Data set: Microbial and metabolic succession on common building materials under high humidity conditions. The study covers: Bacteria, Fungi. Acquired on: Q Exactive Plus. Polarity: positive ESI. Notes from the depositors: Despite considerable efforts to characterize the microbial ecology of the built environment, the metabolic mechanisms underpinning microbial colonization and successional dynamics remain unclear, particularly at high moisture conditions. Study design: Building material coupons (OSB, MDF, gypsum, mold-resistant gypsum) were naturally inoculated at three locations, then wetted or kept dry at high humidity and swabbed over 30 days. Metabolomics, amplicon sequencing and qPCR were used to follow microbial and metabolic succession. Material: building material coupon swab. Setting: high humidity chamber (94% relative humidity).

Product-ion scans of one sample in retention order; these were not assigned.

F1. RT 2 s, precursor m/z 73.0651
50.8926 56
55.0549 510
56.0501 121
66.0704 69
70.5349 66
73.0653 999

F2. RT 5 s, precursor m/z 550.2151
73.0474 278
91.0578 98
149.0445 638
167.0551 249
209.0120 61
221.0838 999
222.0846 135
225.0421 738
227.0216 232
239.0940 948
240.0957 136
281.0510 176
295.1042 96
299.0594 464

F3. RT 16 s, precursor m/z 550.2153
73.0474 212
91.0578 56
149.0446 619
167.0548 330
221.0839 999
222.0851 103
225.0423 678
226.0420 52
227.0215 234
239.0943 984
240.0965 140
281.0516 168
295.1033 111
299.0609 520

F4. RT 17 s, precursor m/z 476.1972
73.0471 272
91.0577 170
149.0445 999
167.0554 418
221.0840 805
225.0421 973
226.0432 71
227.0216 378
229.0009 66
239.0943 729
240.0949 82
281.0501 287
295.1042 92
299.0609 768

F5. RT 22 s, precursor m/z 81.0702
64.0115 43
75.9181 39
79.0547 694
81.0703 999

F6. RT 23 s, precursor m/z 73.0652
50.6385 78
51.7507 72
55.0548 595
73.0654 999

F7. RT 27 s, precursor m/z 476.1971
73.0474 320
91.0576 88
149.0445 857
167.0549 560
221.0839 788
225.0423 999
227.0224 358
239.0942 777
240.0958 65
281.0521 287
295.1048 92
299.0605 663
429.5157 73
455.7459 73

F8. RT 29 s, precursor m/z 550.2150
73.0473 245
91.0577 49
149.0445 529
167.0552 267
221.0833 907
222.0853 55
225.0423 626
226.0429 52
227.0210 207
239.0939 999
240.0963 176
281.0509 190
295.1042 54
299.0602 390

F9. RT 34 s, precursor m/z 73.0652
50.6387 170
51.3075 193
55.0549 335
73.0653 999

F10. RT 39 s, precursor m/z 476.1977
73.0473 369
91.0578 72
149.0444 939
167.0551 482
221.0840 645
222.0836 84
225.0422 999
226.0442 156
227.0219 294
239.0941 811
281.0504 226
295.1032 96
299.0606 627
300.0640 73

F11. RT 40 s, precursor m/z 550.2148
73.0473 259
91.0576 51
149.0445 536
167.0550 229
221.0837 836
222.0837 75
225.0422 619
227.0219 255
239.0941 999
240.0942 40
281.0504 137
299.0608 382

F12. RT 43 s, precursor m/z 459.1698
73.0472 394
91.0576 78
149.0237 78
149.0443 856
163.1331 84
167.0550 365
193.1917 72
221.0842 451
225.0420 999
227.0225 304
239.0944 658
281.0502 102
299.0609 680
446.5447 62

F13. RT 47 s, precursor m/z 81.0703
53.0545 34
74.0512 34
79.0547 663
81.0704 999

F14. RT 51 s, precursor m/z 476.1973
73.0471 355
91.0577 92
149.0445 999
167.0546 476
221.0838 582
222.0855 69
225.0426 800
226.0437 74
227.0221 215
239.0940 785
281.0515 304
295.1034 101
299.0602 582
300.0622 190

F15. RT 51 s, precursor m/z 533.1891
73.0473 484
91.0577 90
113.9378 56
149.0445 694
167.0552 338
221.0837 898
222.0844 84
225.0425 699
227.0222 223
239.0938 999
240.0959 87
281.0497 124
299.0597 469
455.7533 95

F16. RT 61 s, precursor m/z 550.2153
73.0474 272
91.0576 107
149.0446 586
167.0551 292
221.0840 999
222.0854 95
225.0425 686
226.0430 65
227.0213 264
239.0944 945
240.0955 102
281.0503 197
295.1035 66
299.0612 380

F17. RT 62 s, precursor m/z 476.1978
73.0473 320
91.0576 189
148.8125 53
149.0444 999
167.0546 570
221.0837 864
222.0841 86
225.0420 968
227.0214 411
239.0940 832
281.0497 309
295.1018 249
299.0600 728
300.0614 58

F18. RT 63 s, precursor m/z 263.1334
131.0185 218
145.0342 99
187.0810 999
188.0836 100
190.9883 138
191.0359 132
204.9282 82
205.0915 719
206.0936 82
217.0038 429
217.0524 71
218.0053 83
235.0147 156
235.0631 110

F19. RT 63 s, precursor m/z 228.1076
103.0241 68
105.0335 46
131.0186 697
132.0195 51
149.0290 184
159.0860 41
177.0965 79
187.0809 999
188.0827 105
205.0914 747
206.0933 78

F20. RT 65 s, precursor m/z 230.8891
84.9600 106
131.0548 122
133.0158 419
147.0495 94
151.0264 131
159.0861 206
175.0445 243
177.0967 353
189.0778 649
190.0817 93
203.1120 999
207.0885 485
213.0968 96
221.1228 177

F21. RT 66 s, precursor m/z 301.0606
84.9602 257
190.9882 225
191.9894 131
214.9182 138
216.9505 132
218.9838 126
231.0197 999
232.0207 625
232.9269 121
233.0171 461
236.9202 125
249.0303 717
250.0313 411
251.0287 274

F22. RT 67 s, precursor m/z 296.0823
84.9601 157
176.9340 75
186.9221 166
204.9302 164
214.9170 625
222.9394 87
231.9249 182
232.9242 999
249.9359 160
250.9339 380
253.0745 69
273.0661 491
274.0671 108
291.0780 108

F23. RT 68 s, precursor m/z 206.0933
85.0138 51
103.0242 165
113.0084 54
131.0188 999
132.0197 262
133.0161 134
149.0296 283
150.0304 76
159.0864 50
177.0969 103
187.0812 942
188.0829 370
189.0781 140
206.0936 300

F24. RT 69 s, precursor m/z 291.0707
84.9601 171
186.9223 142
204.9300 127
214.9171 486
232.9276 456
235.0089 219
245.0356 252
248.9012 122
250.9377 117
258.0682 114
263.0472 136
272.9026 161
273.0664 999
274.0681 263

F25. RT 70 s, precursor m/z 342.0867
186.9218 52
214.9173 45
216.9507 41
232.9282 47
255.0557 74
273.0660 999
274.0674 223
291.0764 232
292.0789 43

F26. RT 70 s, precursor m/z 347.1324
84.9599 99
186.9227 87
204.9330 75
214.9170 999
216.9492 141
218.9828 41
232.9274 779
234.9610 115
235.0076 107
250.9375 187
251.0222 77
253.0194 79
277.0617 43
300.9039 73

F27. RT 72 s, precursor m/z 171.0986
84.0116 115
84.9601 409
88.9529 212
88.9906 61
102.0221 116
109.9587 186
112.0062 709
129.0201 76
130.0164 999
131.0187 249
148.0267 54
149.0292 52
153.9476 53
171.0987 269

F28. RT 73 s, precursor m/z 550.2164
73.0474 188
149.0447 589
167.0554 227
214.9176 220
221.0839 999
222.0854 75
225.0423 480
227.0223 220
232.9292 185
239.0703 66
239.0942 916
240.0944 173
281.0516 164
299.0603 406

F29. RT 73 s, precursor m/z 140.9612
56.9654 62
82.0142 932
83.0147 194
84.0117 113
88.9528 71
100.0245 999
101.0252 208
102.0220 113
113.9637 104
118.0348 111
119.0190 42

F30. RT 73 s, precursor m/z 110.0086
56.9654 999
70.0130 102
72.9174 40
79.0183 445
82.0140 74
88.0234 265
89.0021 54
100.0248 63
